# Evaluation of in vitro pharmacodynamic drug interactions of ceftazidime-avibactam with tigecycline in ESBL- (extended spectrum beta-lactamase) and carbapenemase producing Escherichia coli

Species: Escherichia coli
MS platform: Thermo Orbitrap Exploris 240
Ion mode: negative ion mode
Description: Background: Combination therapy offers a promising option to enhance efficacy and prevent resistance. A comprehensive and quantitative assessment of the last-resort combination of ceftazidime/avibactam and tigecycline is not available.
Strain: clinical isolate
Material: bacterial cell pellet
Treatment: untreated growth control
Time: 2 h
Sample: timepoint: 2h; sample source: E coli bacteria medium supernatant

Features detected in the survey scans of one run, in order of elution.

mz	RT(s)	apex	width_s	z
134.8663	352	1.8e5	31	-
132.8680	352	5.8e5	6	-
136.8634	352	1.6e5	23	-
179.0383	352	9.2e4	7	-
217.0032	353	1.3e6	43	-
89.0245	353	6.7e5	6	-
233.0781	353	1.2e5	8	1
170.0920	354	1.0e6	22	-
343.1660	354	1.7e5	10	-
275.1396	354	7.9e4	9	-
203.0828	355	1.2e5	10	-
73.0296	356	4.9e5	8	-
102.0562	356	3.1e5	7	-
61.0181	357	2.1e6	12	-
179.0383	357	1.0e5	7	-
141.0171	357	1.6e6	5	-
73.0296	357	4.1e5	5	-
236.9715	357	8.4e4	80	-
202.0292	359	1.3e5	76	-
203.0233	359	2.4e5	89	-
123.9022	359	2.1e5	12	-
75.0088	359	1.1e5	18	-
61.0181	360	2.0e6	4	-
162.0774	360	9.1e4	13	-
125.9005	360	8.0e4	73	-
141.0171	361	1.7e6	2	-
217.0032	361	1.3e6	4	-
234.9760	361	2.2e5	82	1
360.1193	363	1.7e5	13	-
292.0926	363	1.1e5	8	-
61.0181	363	2.1e6	4	-
217.0032	363	1.3e6	37	-
132.8680	363	6.2e5	8	-
136.8634	363	1.4e5	10	-
60.0174	363	8.4e4	4	-
180.0417	363	6.8e4	6	-
201.0257	364	1.9e6	73	-
133.0508	364	1.4e5	7	-
244.9654	365	9.0e4	71	-
283.0287	365	8.3e4	29	-
132.8680	365	5.8e5	4	-
235.9738	365	3.8e5	92	-
240.9698	367	2.6e5	69	-
156.9910	368	6.2e5	11	-
80.9169	368	4.5e5	3	-
202.0265	368	2.4e5	82	-
176.8262	368	1.1e5	3	-
167.8518	368	1.1e5	6	-
169.8498	369	1.4e5	6	-
226.7611	369	8.0e4	5	-
258.7331	370	5.9e5	4	-
222.7650	370	5.1e5	6	-
80.9169	370	4.4e5	4	-
224.7631	370	3.6e5	6	-
220.7670	370	2.1e5	5	-
165.8947	370	8.9e4	6	-
302.6827	370	6.7e4	3	-
61.0183	370	2.1e6	4	-
214.7834	370	1.9e6	6	1
212.7860	370	9.9e5	6	-
178.8156	370	7.1e5	9	-
260.7306	370	6.0e5	4	1
176.8175	370	5.5e5	9	-
218.7782	370	5.3e5	5	1
78.9189	370	4.5e5	6	-
241.8024	370	3.8e5	5	1
239.8049	370	2.6e5	5	-
180.8131	370	2.3e5	9	-
256.7354	370	2.2e5	4	-
333.8718	370	2.1e5	6	1
264.7264	370	1.3e5	4	-
163.8967	370	1.0e5	6	-
245.7983	370	1.0e5	6	-
304.6806	370	8.8e4	4	-
298.0297	370	6.7e4	7	-
242.9666	371	1.7e5	67	-
331.8743	371	1.3e5	6	-
182.8107	371	7.3e4	9	-
300.0278	371	7.0e4	6	-
162.9401	372	9.1e4	27	-
61.0181	373	2.2e6	4	-
235.9537	373	7.2e4	18	-
170.0920	374	6.2e5	8	-
176.8263	374	2.1e5	10	-
289.9216	375	7.7e5	10	1
356.1721	375	1.7e5	13	-
148.0440	375	1.0e5	11	-
346.0273	375	7.7e4	11	-
296.0693	375	2.1e5	13	1
293.9175	375	1.6e5	9	-
328.0232	375	7.0e4	15	-
287.9246	376	6.7e5	9	-
239.0354	376	4.2e5	17	-
153.0544	376	4.2e5	12	-
331.1048	376	2.8e5	9	-
252.0347	376	2.4e5	14	-
347.0789	376	1.9e5	7	-
391.1137	376	9.8e4	9	1
236.0608	376	5.6e5	14	-
153.0607	376	1.6e5	11	1
105.0510	376	1.1e5	11	-
172.8323	377	3.3e5	14	-
255.0093	377	9.7e4	14	-
61.0182	378	2.2e6	2	-
89.0245	378	7.7e5	4	-
73.0295	378	4.8e5	4	-
312.0470	378	1.6e5	12	-
212.0164	378	1.4e5	15	-
136.8634	378	1.6e5	11	-
227.9903	378	7.6e4	14	-
132.8680	379	6.2e5	12	-
170.0920	379	5.8e5	14	-
254.0803	379	3.3e5	6	1
437.2145	379	2.9e5	4	1
355.9655	379	1.7e5	6	1
88.0405	379	1.2e5	9	-
303.0812	379	1.1e5	6	-
351.9708	380	2.8e5	6	1
322.0774	380	7.3e4	6	-
89.0245	380	8.0e5	9	-
179.0383	380	9.6e4	14	-
73.0296	381	5.2e5	9	-
176.8263	381	3.1e5	3	-
60.0173	381	9.5e4	4	-
61.0182	381	2.1e6	4	-
156.9910	381	6.1e5	9	-
65.0146	382	1.8e5	86	-
137.1047	384	9.2e5	13	-
187.0100	384	9.2e4	94	-
61.0181	385	2.1e6	2	-
224.8037	385	6.7e4	31	-
121.0886	385	2.1e5	14	-
201.8484	386	2.2e5	21	-
61.0181	386	2.1e6	3	-
197.8524	386	1.4e6	22	1
195.8554	386	1.2e6	23	-
127.0014	388	1.4e5	73	-
89.0245	389	6.5e5	7	-
199.8493	389	3.3e5	23	-
176.8263	390	4.1e5	16	-
171.8344	390	3.0e5	14	-
175.8285	390	9.2e4	24	-
174.8273	390	3.7e5	36	-
73.0296	392	5.3e5	8	-
171.8345	392	2.6e5	4	1
61.9879	392	1.4e5	5	-
89.0245	393	5.7e5	3	-
186.0618	393	8.2e4	5	-
180.9238	393	7.5e4	33	-
73.0296	394	5.1e5	3	-
160.0618	395	1.6e5	5	1
61.0182	395	2.0e6	3	-
132.8680	395	4.6e5	14	-
192.8565	395	7.6e4	23	-
155.0019	397	2.7e5	93	-
171.8344	397	2.3e5	10	-
137.1047	397	6.7e5	12	-
119.9472	398	1.1e5	27	-
60.0195	400	8.0e4	4	-
61.0182	401	2.0e6	4	-
73.0296	401	5.9e5	7	-
155.0020	402	2.7e5	3	-
116.0718	402	2.1e5	5	-
179.0383	403	8.6e4	12	-
61.0181	403	2.0e6	2	-
121.0886	405	2.1e6	3	-
61.0182	405	1.9e6	3	-
288.1930	405	1.2e5	6	1
155.0019	405	2.6e5	4	-
264.1486	405	9.8e4	6	-
179.0383	406	8.2e4	3	-
61.0181	407	2.1e6	4	-
106.0412	407	1.4e5	3	-
209.9492	408	1.5e5	41	-
61.0182	408	2.0e6	4	-
61.0181	410	2.1e6	6	-
132.8680	410	4.6e5	4	-
136.8633	410	1.3e5	8	-
213.1246	410	8.2e4	6	-
137.1046	411	5.6e5	12	-
116.0718	412	2.1e6	6	-
106.0412	412	1.3e5	4	-
61.0183	413	2.1e6	3	-
172.8322	413	2.2e5	22	-
179.0383	413	9.3e4	16	-
198.0749	413	6.6e4	14	-
356.1721	414	1.6e5	18	-
136.8634	414	1.1e5	5	-
171.8344	414	9.2e4	4	-
85.9997	414	8.1e4	83	-
122.0856	414	6.9e4	12	-
61.0182	415	1.9e6	3	-
73.0296	415	7.2e5	17	-
132.8680	415	4.7e5	4	-
120.0853	415	4.7e5	9	-
203.0917	415	3.3e5	13	-
194.9060	416	1.9e5	16	-
219.0656	416	1.5e5	13	-
265.1663	416	7.6e4	8	-
134.8948	417	7.7e5	14	-
